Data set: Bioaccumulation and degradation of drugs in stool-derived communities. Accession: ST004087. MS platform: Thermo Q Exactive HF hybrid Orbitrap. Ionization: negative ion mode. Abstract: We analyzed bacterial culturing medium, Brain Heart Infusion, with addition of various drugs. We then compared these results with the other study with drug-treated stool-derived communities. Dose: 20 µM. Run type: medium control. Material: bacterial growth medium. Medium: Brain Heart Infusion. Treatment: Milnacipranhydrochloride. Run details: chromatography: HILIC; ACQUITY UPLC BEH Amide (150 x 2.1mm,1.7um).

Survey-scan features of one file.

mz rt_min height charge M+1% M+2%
371.977 0.73 1.3e5 - - -
175.061 0.73 6.0e5 - - -
157.011 0.73 5.7e5 - - -
292.115 0.73 3.8e5 - - -
104.043 0.73 3.3e5 - - -
144.959 0.73 2.2e5 - - -
362.993 0.73 1.6e5 - - -
218.013 0.74 9.6e5 1 9 -
144.991 0.74 5.9e5 - - -
216.056 0.74 5.5e5 - - -
209.066 0.74 5.4e5 - - -
112.040 0.74 2.5e5 - - -
280.130 0.74 2.1e5 - - -
254.013 0.74 1.7e5 - - -
176.038 0.74 1.4e5 - - -
223.082 0.74 1.4e5 - - -
368.219 0.74 1.3e5 - - -
278.125 0.74 1.3e5 - - -
135.026 0.74 1.3e5 - - -
119.034 0.75 1.5e6 - - -
94.994 0.75 1.1e6 - - -
71.013 0.75 5.7e5 - - -
125.035 0.75 5.5e5 - - -
175.097 0.75 5.2e5 - - -
527.252 0.75 4.3e5 1 35 -
184.097 0.75 3.7e5 - - -
155.011 0.75 3.4e5 - - -
332.125 0.75 3.3e5 - - -
268.060 0.75 3.3e5 - - -
249.098 0.75 3.0e5 - - -
342.172 0.75 2.3e5 - - -
91.054 0.75 2.2e5 - - -
99.008 0.75 1.7e5 - - -
199.108 0.75 1.4e5 - - -
231.068 0.75 1.3e5 - - -
152.035 0.75 2.7e5 - - -
190.017 0.75 2.5e5 - - -
162.839 0.75 2.3e5 - - -
317.078 0.75 1.6e5 - - -
223.008 0.75 1.5e5 - - -
